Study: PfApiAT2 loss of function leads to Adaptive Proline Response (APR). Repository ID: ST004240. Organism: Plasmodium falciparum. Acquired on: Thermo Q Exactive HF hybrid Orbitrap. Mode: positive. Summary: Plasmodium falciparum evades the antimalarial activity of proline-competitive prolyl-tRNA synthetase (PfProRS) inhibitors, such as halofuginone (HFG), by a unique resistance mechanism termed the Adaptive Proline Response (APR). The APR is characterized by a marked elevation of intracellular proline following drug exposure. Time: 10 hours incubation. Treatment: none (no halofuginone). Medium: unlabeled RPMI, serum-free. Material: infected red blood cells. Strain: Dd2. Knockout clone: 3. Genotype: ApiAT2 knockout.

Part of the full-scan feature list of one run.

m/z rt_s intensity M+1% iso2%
187.218 766 2.6e5 - -
186.214 766 4.4e5 - -
72.081 767 9.5e5 - -
112.112 767 8.0e5 - -
216.096 767 2.7e5 - -
118.086 769 1.4e6 - -
186.213 769 5.5e5 - -
146.159 769 3.0e5 - -
760.756 769 3.3e5 - -
760.533 770 5.3e5 - -
760.310 770 3.1e5 - -
760.422 770 3.8e5 - -
684.480 771 2.3e5 - -
112.112 771 8.1e5 - -
72.081 772 8.8e5 - -
141.958 772 7.5e5 - -
186.213 772 6.2e5 - -
186.213 772 6.0e5 - -
124.087 772 4.7e5 - -
187.218 772 3.3e5 - -
249.184 772 3.2e5 - -
760.645 772 3.1e5 - -
144.982 773 5.8e5 - -
72.081 774 9.5e5 6 -
124.087 774 3.6e5 - -
215.089 774 3.1e5 - -
684.480 774 2.5e5 - -
146.154 775 2.1e5 - -
187.218 775 2.8e5 - -
146.159 775 2.7e5 - -
124.087 777 4.2e5 - -
72.081 777 9.4e5 - -
141.958 777 7.4e5 - -
84.960 779 4.5e5 - -
124.087 781 3.5e5 - -
215.089 781 3.0e5 - -
72.081 781 9.4e5 - -
146.154 781 2.2e5 - -
124.087 783 3.5e5 - -
186.213 783 5.9e5 - -
146.160 783 2.5e5 - -
72.081 784 9.3e5 - -
125.986 785 1.3e6 - -
124.087 785 4.3e5 - -
123.081 785 2.5e5 - -
151.096 785 2.2e5 - -
186.213 786 7.3e5 - -
214.079 787 4.5e5 - -
118.086 787 1.5e6 - -
84.960 787 4.6e5 - -
187.218 787 3.0e5 - -
186.213 787 5.7e5 - -
146.159 787 2.9e5 - -
146.154 787 2.3e5 - -
72.081 788 9.8e5 - -
187.218 789 2.6e5 - -
186.213 790 6.0e5 - -
144.982 791 7.4e5 - -
160.023 791 3.2e5 - -
118.087 791 1.4e6 - -
186.214 791 6.6e5 - -
187.218 791 3.0e5 - -
72.081 792 9.8e5 - -
186.214 792 5.4e5 - -
124.087 792 4.2e5 - -
187.218 792 2.7e5 - -
146.154 792 2.2e5 - -
118.086 793 1.4e6 - -
72.081 794 9.1e5 - -
124.087 794 3.4e5 - -
186.233 794 3.1e5 - -
146.159 794 2.2e5 - -
146.171 795 2.6e5 - -
124.087 796 3.6e5 - -
72.081 796 8.0e5 - -
131.163 796 7.0e5 - -
215.089 796 3.2e5 - -
187.218 796 2.9e5 - -
118.086 796 1.4e6 - -
124.087 797 3.2e5 - -
146.154 797 2.1e5 - -
214.081 798 3.6e5 - -
75.100 798 2.1e5 - -
146.159 798 2.4e5 - -
187.218 799 2.9e5 - -
146.154 799 2.3e5 - -
102.128 799 3.3e5 - -
160.023 799 3.1e5 - -
187.218 800 2.8e5 - -
72.081 801 7.8e5 - -
112.112 801 8.2e5 - -
187.218 801 3.4e5 - -
125.986 801 1.2e6 - -
141.958 801 8.1e5 - -
279.686 801 6.2e5 29 -
107.070 801 3.7e5 - -
118.086 802 1.4e6 - -
131.162 802 7.5e5 - -
186.230 802 6.8e5 - -
186.213 802 6.4e5 - -
114.092 802 4.0e5 - -
124.087 802 3.4e5 - -
279.159 802 2.6e5 - -
215.089 803 3.1e5 - -
216.096 804 2.5e5 - -
146.160 804 2.3e5 - -
118.087 805 1.3e6 - -
118.065 805 7.4e5 - -
72.081 807 8.1e5 - -
200.201 807 3.3e5 - -
187.218 808 3.0e5 - -
216.096 808 2.5e5 - -
118.065 809 6.8e5 - -
118.086 809 1.4e6 - -
188.228 809 7.7e5 - -
186.214 809 6.4e5 - -
146.159 809 2.3e5 - -
146.154 810 2.3e5 - -
124.087 810 4.0e5 - -
146.154 811 2.4e5 12 -
187.218 811 3.5e5 - -
141.958 811 7.8e5 6 -
118.065 811 6.9e5 - -
84.960 811 4.5e5 - -
353.935 811 2.3e5 - -
187.218 812 2.8e5 - -
144.982 813 8.0e5 - -
118.086 813 1.3e6 - -
72.081 813 8.2e5 - -
215.089 814 3.0e5 - -
186.213 815 6.2e5 - -
118.086 816 1.3e6 - -
187.218 817 2.9e5 - -
72.081 817 7.9e5 - -
125.986 817 1.0e6 - -
118.065 817 6.5e5 - -
216.096 817 2.2e5 - -
186.214 817 6.8e5 - -
186.213 817 6.2e5 - -
146.154 817 2.2e5 - -
84.960 818 3.9e5 - -
231.116 818 8.4e5 - -
187.218 818 2.7e5 - -
203.223 819 1.2e6 - -
118.065 819 6.5e5 - -
215.089 820 2.7e5 - -
187.218 820 2.3e5 - -
129.139 821 1.3e6 - -
236.071 822 2.3e5 - -
228.195 824 2.7e5 - -
765.452 824 2.5e5 - -
796.368 825 2.2e5 - -
796.789 825 2.3e5 - -
793.366 825 2.2e5 - -
658.611 825 2.3e5 - -
795.419 826 2.3e5 - -
756.644 826 2.4e5 - -
689.546 827 3.1e5 - -
722.379 827 4.9e5 - -
765.502 827 4.6e5 - -
756.947 827 2.1e5 - -
793.367 827 2.8e5 - -
759.398 828 4.3e5 50 -
758.500 828 4.1e5 - -
796.418 828 3.2e5 - -
796.576 828 2.6e5 - -
756.448 828 6.8e5 - -
754.696 828 2.3e5 - -
798.315 829 5.2e5 - -
758.248 829 3.7e5 - -
798.471 829 2.8e5 - -
723.428 829 2.6e5 - -
793.947 829 2.6e5 - -
793.209 829 2.2e5 - -
720.525 829 3.8e5 - -
795.473 829 3.5e5 - -
631.334 829 3.0e5 - -
765.302 829 2.8e5 - -
688.409 829 1.0e6 - -
793.520 829 3.6e5 - -
799.371 829 3.5e5 - -
754.348 829 3.1e5 - -
798.103 829 2.6e5 77 -
799.421 829 2.6e5 - -
728.953 829 2.2e5 - -
754.299 829 2.1e5 - -
799.474 829 3.1e5 - -
756.298 829 3.1e5 - -
796.522 829 3.0e5 - -
796.055 829 2.5e5 - -
688.909 829 2.3e5 - -
689.543 829 2.2e5 - -
720.282 829 2.2e5 - -
719.517 829 2.1e5 - -
758.348 830 4.7e5 - -
722.140 830 2.7e5 - -
794.683 830 2.6e5 - -
757.700 830 4.3e5 56 -
631.167 830 3.3e5 - -
755.248 830 2.6e5 - -
